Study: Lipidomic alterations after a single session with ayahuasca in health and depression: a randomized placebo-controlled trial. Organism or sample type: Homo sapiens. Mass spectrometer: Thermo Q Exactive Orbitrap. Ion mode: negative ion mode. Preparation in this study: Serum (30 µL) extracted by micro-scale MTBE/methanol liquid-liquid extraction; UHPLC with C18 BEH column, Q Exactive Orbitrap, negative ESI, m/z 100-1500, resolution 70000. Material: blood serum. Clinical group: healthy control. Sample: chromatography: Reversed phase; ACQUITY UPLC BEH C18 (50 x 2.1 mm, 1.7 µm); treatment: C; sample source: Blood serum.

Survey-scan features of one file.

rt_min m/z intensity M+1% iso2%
0.20 275.0774 8.5e4 - -
0.20 456.9075 6.6e4 - -
0.21 303.1444 6.8e4 - -
0.22 221.8003 1.8e5 - -
0.22 212.8346 1.8e5 - -
0.22 214.8327 1.7e5 - -
0.22 172.9499 1.0e5 - -
0.22 138.9706 8.6e4 - -
0.22 208.8559 8.3e4 - -
0.22 173.8286 8.1e4 - -
0.22 353.8566 7.9e4 - -
0.24 147.9464 9.8e4 - -
0.24 357.0073 9.1e4 - -
0.24 431.9908 6.7e4 - -
0.25 249.1494 7.4e4 - -
0.25 131.0613 6.8e4 - -
0.25 209.0164 6.5e4 - -
0.26 195.9058 2.8e5 - -
0.26 125.9000 2.3e5 - -
0.26 435.8605 1.6e5 - -
0.26 294.9423 1.2e5 - -
0.26 192.9111 1.1e5 - -
0.26 377.0033 9.8e4 - -
0.26 312.9064 9.3e4 - -
0.27 116.9285 3.6e5 - -
0.27 134.8946 3.2e5 - -
0.27 127.8972 1.4e5 - -
0.27 136.8916 1.0e5 - -
0.27 334.8635 1.0e5 - -
0.27 410.8169 8.1e4 - -
0.27 286.7828 6.8e4 - -
0.29 272.8952 9.8e4 - -
0.29 414.8214 6.9e4 - -
0.30 388.8791 9.8e4 - -
0.30 131.0348 8.0e4 - -
0.30 333.1553 7.7e4 - -
0.30 213.0769 7.6e4 - -
0.30 111.0199 6.7e4 - -
0.31 255.1237 9.9e4 - -
0.31 247.0456 9.1e4 - -
0.32 352.8564 3.3e5 - -
0.32 449.8454 2.5e5 - -
0.32 432.8320 2.4e5 - -
0.32 125.9000 1.9e5 - -
0.32 502.8332 1.9e5 - -
0.32 450.8430 1.6e5 - -
0.32 484.9132 9.7e4 - -
0.32 600.8177 9.0e4 - -
0.32 564.9945 7.2e4 - -
0.34 522.8403 2.7e5 - -
0.34 329.9583 1.9e5 - -
0.34 446.8605 1.6e5 - -
0.35 426.8525 3.2e5 - -
0.35 406.9359 3.1e5 28 58
0.35 349.8748 2.3e5 - -
0.35 350.8723 1.2e5 - -
0.35 350.8605 1.2e5 - -
0.35 273.8831 9.1e4 - -
0.35 255.0876 7.4e4 - -
0.35 183.0047 6.5e4 - -
0.36 490.8511 3.3e5 - -
0.36 274.8794 2.6e5 - -
0.36 598.8207 1.4e5 - -
0.36 610.7892 1.3e5 - -
0.36 172.9500 1.0e5 - -
0.36 413.8235 9.6e4 - -
0.36 345.1554 8.2e4 - -
0.36 478.9758 7.1e4 - -
0.37 330.9556 3.9e5 - -
0.37 272.8833 3.7e5 - -
0.37 445.8626 2.9e5 - -
0.37 510.8094 2.8e5 - -
0.37 492.8481 1.8e5 - -
0.37 629.7455 1.8e5 - -
0.37 552.7663 1.6e5 - -
0.37 550.8592 1.2e5 - -
0.37 172.9647 1.1e5 - -
0.37 218.9632 1.0e5 - -
0.37 523.8400 9.0e4 - -
0.37 394.9029 8.9e4 - -
0.37 359.9512 7.6e4 - -
0.37 145.0869 7.3e4 - -
0.38 509.8119 3.1e5 - -
0.38 470.8278 1.1e5 - -
0.38 237.9574 7.6e4 - -
0.38 143.0348 7.4e4 - -
0.38 436.9283 7.0e4 - -
0.38 192.9584 6.4e4 - -
0.39 394.8630 1.4e5 - -
0.39 116.9344 7.0e4 - -
0.41 347.8780 4.2e5 - -
0.41 415.8704 1.2e5 - -
0.41 296.9198 9.2e4 - -
0.41 491.8509 8.4e4 - -
0.42 550.7688 3.7e5 - -
0.42 237.9502 2.5e5 - -
0.42 298.9657 8.0e4 - -
0.42 375.1659 7.3e4 - -
0.42 327.2537 6.5e4 - -
0.43 360.9483 1.3e5 - -
0.43 568.8281 1.1e5 - -
0.43 504.8305 1.1e5 - -
0.43 353.9483 7.7e4 - -
0.43 259.1550 7.5e4 - -
0.43 123.0564 6.9e4 - -
0.44 376.9438 1.9e5 26 56
0.44 471.8820 1.5e5 - -
0.44 376.8912 1.2e5 - -
0.44 240.0590 9.1e4 - -
0.44 316.8859 8.3e4 - -
0.44 227.0925 7.1e4 - -
0.44 401.2177 6.7e4 - -
0.44 261.0979 6.4e4 - -
0.46 236.9531 3.3e5 - -
0.46 547.8627 2.5e5 - -
0.46 470.8848 2.2e5 - -
0.46 630.7436 1.4e5 - -
0.46 275.9712 1.3e5 - -
0.46 214.9686 1.2e5 - -
0.46 625.8395 1.0e5 - -
0.46 632.7707 9.4e4 - -
0.46 301.1292 7.7e4 - -
0.46 113.0608 7.3e4 - -
0.46 331.9557 7.1e4 - -
0.47 549.8603 9.7e4 - -
0.47 116.0798 6.9e4 - -
0.48 451.8748 3.2e5 45 -
0.48 688.7128 1.7e5 - -
0.48 163.0399 8.1e4 - -
0.48 147.9465 7.2e4 - -
0.49 572.8049 2.0e5 - -
0.49 190.8945 1.9e5 - -
0.49 427.8521 7.1e4 - -
0.49 472.8825 6.6e4 - -
0.49 271.1915 6.6e4 - -
0.49 294.8959 6.6e4 - -
0.49 402.9949 6.5e4 - -
0.49 219.0072 6.4e4 - -
0.51 519.2399 1.2e5 - -
0.51 405.2858 9.5e4 - -
0.51 548.8619 8.8e4 - -
0.51 131.0614 8.1e4 - -
0.51 339.2902 7.4e4 - -
0.51 219.0872 7.3e4 - -
0.51 574.8024 7.2e4 - -
0.51 345.1553 7.2e4 - -
0.51 543.2837 7.2e4 - -
0.51 154.9407 6.7e4 - -
0.52 628.7461 3.1e5 - -
0.52 230.9346 1.7e5 - -
0.52 529.8518 1.3e5 - -
0.52 631.7420 8.1e4 - -
0.53 385.9703 2.3e5 - -
0.53 433.9550 1.8e5 32 -
0.53 766.6900 1.2e5 - -
0.53 117.0557 6.4e4 - -
0.54 375.8937 2.0e5 - -
0.54 436.8582 1.0e5 - -
0.54 689.7119 9.7e4 - -
0.54 452.0719 9.6e4 - -
0.54 155.1076 7.7e4 - -
0.55 512.8383 1.6e5 - -
0.55 458.0099 1.5e5 - -
0.55 494.8277 1.3e5 - -
0.55 175.9541 9.1e4 - -
0.55 654.8076 8.6e4 - -
0.55 223.0282 6.9e4 - -
0.57 188.8974 2.5e5 - -
0.57 356.9764 1.5e5 - -
0.57 386.9693 8.2e4 - -
0.57 199.0527 7.6e4 - -
0.58 546.2587 1.8e5 - -
0.58 172.9654 1.1e5 - -
0.58 329.1604 7.7e4 - -
0.59 307.9930 3.2e5 - -
0.59 467.3123 1.1e5 - -
0.59 225.1132 6.7e4 - -
0.60 278.0005 4.2e5 - -
0.60 125.8998 1.7e5 - -
0.60 357.9744 7.7e4 - -
0.61 381.0323 1.5e5 - -
0.63 382.0291 9.6e4 - -
0.63 489.2475 8.6e4 - -
0.63 202.0262 7.5e4 - -
0.64 130.9921 2.7e5 - -
0.64 316.9253 1.1e5 - -
0.64 396.1461 7.3e4 - -
0.66 224.0618 2.1e5 - -
0.66 238.0774 1.4e5 - -
0.66 203.0232 7.2e4 - -
0.68 125.9001 1.6e5 - -
0.68 617.7364 8.1e4 - -
0.69 332.8837 1.2e5 - -
0.69 254.9065 7.0e4 - -
0.69 300.9119 6.6e4 - -
0.70 474.8537 1.8e5 - -
0.70 148.9700 1.4e5 - -
0.70 314.8732 9.5e4 - -
0.70 143.9913 8.7e4 - -
0.70 534.8200 8.7e4 - -
0.71 121.9440 3.9e5 - -
0.71 396.9305 2.8e5 18 -
0.71 240.9451 6.9e4 - -
0.71 496.8898 6.8e4 - -
0.73 367.8851 3.2e5 - -
0.73 140.9128 2.5e5 - -
0.73 269.9010 1.8e5 - -
0.73 290.9132 9.9e4 - -
0.74 281.9736 1.7e5 - -
0.74 251.9807 1.4e5 - -
0.74 368.8827 1.4e5 - -
0.74 133.9916 8.9e4 - -
0.74 403.1969 8.3e4 - -
0.74 204.9938 8.0e4 - -
0.74 274.8968 7.0e4 - -
0.75 268.8008 4.2e5 - -
0.75 245.0487 3.7e5 - -
0.75 254.8820 3.3e5 - -
0.75 169.8338 3.2e5 - -
0.75 188.9862 3.2e5 - -
0.75 194.9058 3.1e5 - -
0.75 252.8840 3.1e5 - -
0.75 126.9050 3.1e5 - -
0.75 181.0002 2.9e5 - -
0.75 203.0019 2.9e5 - -
0.75 165.0052 2.8e5 - -
0.75 425.0532 2.7e5 - -
0.75 336.8932 2.6e5 - -
0.75 171.8316 2.5e5 - -
0.75 266.8040 2.5e5 - -
0.75 255.0874 2.5e5 - -
0.75 270.7978 2.4e5 - -
0.75 236.8563 2.0e5 - -
0.75 245.1027 1.9e5 - -
0.75 189.0405 1.8e5 - -
0.75 330.8611 1.7e5 - -
0.75 292.8177 1.5e5 - -
0.75 133.0142 1.5e5 - -
0.75 332.8592 1.4e5 - -
0.75 427.0497 1.4e5 - -
0.75 273.0980 1.2e5 - -
0.75 191.0561 1.2e5 - -
0.75 285.2071 1.1e5 - -
0.75 229.0715 1.0e5 - -
0.75 221.0666 9.8e4 - -
0.75 168.0300 9.3e4 - -
0.75 194.9555 9.2e4 - -
0.75 334.8634 8.5e4 - -
0.75 219.0873 8.0e4 - -
0.75 357.0075 7.9e4 - -
0.75 217.0716 7.7e4 - -
0.75 289.1291 7.0e4 - -
0.76 234.8591 3.5e5 - -
0.76 192.9585 3.4e5 - -
0.76 165.0192 2.9e5 - -
0.76 176.9005 2.7e5 - -
0.76 167.8366 2.6e5 - -
0.76 150.8865 2.4e5 - -
0.76 132.9543 2.3e5 - -
0.76 136.8630 2.3e5 - -
0.76 173.0454 1.8e5 - -
0.76 231.0871 1.8e5 - -
0.76 258.9163 1.8e5 - -
0.76 352.7732 1.5e5 - -
0.76 202.9968 1.4e5 - -
0.76 178.8974 1.1e5 - -
0.76 227.1288 1.1e5 - -
0.76 175.0610 1.0e5 - -
0.76 253.1444 9.9e4 - -
0.76 115.0037 9.8e4 - -
0.76 203.0925 9.4e4 - -
0.76 257.1029 9.1e4 - -
0.76 562.9964 8.1e4 - -
0.76 389.1816 7.0e4 - -
0.77 182.0320 3.3e5 - -
0.77 178.9631 3.2e5 - -
0.77 239.0920 2.6e5 - -
0.77 344.8705 2.0e5 - -
0.77 230.9163 1.8e5 - -
0.77 290.8832 1.5e5 - -
0.77 131.0349 1.4e5 - -
0.77 372.8857 1.3e5 - -
0.77 198.9755 1.2e5 - -
0.77 258.9035 1.1e5 - -
0.77 229.1441 1.1e5 - -
0.77 390.8425 8.4e4 - -
0.77 225.0624 7.8e4 - -
0.77 245.0664 7.5e4 - -
0.77 301.1292 7.3e4 - -
0.79 373.8973 3.7e5 - -
0.79 380.0324 3.4e5 - -
0.79 424.8562 3.4e5 - -
0.79 469.8850 3.2e5 - -
0.79 141.0109 3.0e5 - -
0.79 369.1740 3.0e5 - -
0.79 430.8346 2.8e5 - -
0.79 350.8498 1.4e5 - -
0.79 142.9097 1.3e5 - -
0.79 141.0082 1.3e5 - -
0.79 408.9327 8.9e4 - -
0.79 333.1555 8.6e4 - -
0.79 312.9193 7.7e4 - -
0.80 370.8940 2.5e5 - -
0.80 282.9479 2.1e5 - -
0.80 315.1446 2.1e5 - -
0.80 267.1235 1.7e5 - -
0.80 213.0128 1.5e5 - -
0.80 362.9816 1.0e5 - -
0.80 371.1699 7.2e4 - -
0.81 141.0608 2.3e5 - -
0.81 144.0268 1.2e5 - -
0.81 364.9510 7.1e4 - -
0.82 125.8999 1.5e5 - -
0.82 334.9927 1.0e5 - -
0.82 209.0817 8.5e4 - -
0.82 149.0606 8.4e4 - -
0.82 103.0401 7.8e4 - -
0.82 284.9904 6.8e4 - -
0.84 146.9594 1.5e5 - -
0.84 117.0557 1.4e5 - -
0.84 146.9719 1.3e5 - -
0.84 241.1445 9.3e4 - -
0.84 415.2333 6.5e4 - -
0.85 144.0276 2.4e5 - -
0.85 291.0075 1.9e5 - -
0.85 263.0123 9.9e4 - -
0.85 309.1711 7.0e4 - -
0.85 199.0527 6.4e4 - -
0.86 146.0458 1.0e5 - -
0.86 168.9993 6.9e4 - -
0.87 358.9451 2.9e5 - -
0.87 236.1052 2.1e5 - -
0.87 269.1312 1.9e5 - -
0.87 221.1544 1.3e5 - -
0.87 375.1784 1.3e5 - -
0.87 449.1498 1.1e5 - -
0.87 345.0154 1.1e5 - -
0.87 378.1535 9.3e4 - -
0.87 616.8229 9.0e4 - -
0.87 259.1551 6.7e4 - -
0.89 478.9335 1.9e5 - -
0.89 181.0093 1.5e5 - -
0.89 396.1456 1.3e5 - -
0.89 378.0583 9.3e4 - -
0.89 357.9747 8.3e4 - -
0.89 271.2279 7.9e4 - -
0.89 474.9077 7.0e4 - -
0.90 418.9126 2.7e5 - -
0.90 265.1479 1.9e5 - -
0.90 332.8837 1.6e5 - -
0.90 297.0077 1.4e5 - -
0.90 393.1714 1.2e5 - -
0.90 254.9064 1.1e5 - -
0.90 410.1619 1.1e5 - -
0.90 150.9887 8.6e4 - -
0.90 151.0259 8.4e4 - -
0.90 294.9423 8.1e4 - -
0.90 175.9541 8.0e4 - -
0.90 276.9684 7.9e4 - -
0.90 300.2624 7.7e4 - -
0.90 382.9151 7.1e4 - -
0.91 474.8537 2.6e5 - -
0.91 316.9241 1.6e5 - -
0.91 512.8384 1.4e5 - -
0.91 396.8761 1.4e5 - -
0.91 352.9485 1.3e5 - -
0.91 240.9452 1.2e5 - -
0.91 300.9120 9.5e4 - -
0.91 654.8078 9.5e4 - -
0.91 456.8432 8.8e4 - -
0.91 172.9500 8.6e4 - -
0.91 337.2361 8.2e4 - -
0.91 452.0718 7.9e4 - -
0.91 494.8272 7.7e4 - -
0.91 334.9381 7.5e4 - -
0.91 283.1916 7.3e4 - -
0.91 401.2177 7.1e4 - -
0.91 407.1868 7.0e4 - -
0.91 452.8721 6.8e4 - -
0.92 418.9670 1.9e5 - -
0.92 194.9397 1.7e5 - -
0.92 239.0957 1.0e5 - -
0.92 327.0003 8.6e4 - -
0.93 239.1288 1.8e5 - -
0.93 243.0620 1.3e5 - -
0.93 279.0389 8.2e4 - -
0.93 377.0034 7.3e4 - -
0.93 436.8579 7.0e4 - -
0.93 140.9985 6.7e4 - -
0.93 345.1552 6.4e4 - -
0.95 161.0454 4.3e5 - -
0.95 239.0771 3.8e5 - -
0.95 113.0244 3.3e5 - -
0.95 143.0348 3.1e5 - -
0.95 119.0350 3.0e5 - -
0.95 171.0274 2.8e5 - -
0.95 140.9716 2.3e5 - -
0.95 101.0244 2.2e5 - -
0.95 131.0350 1.3e5 - -
0.95 199.0378 1.3e5 - -
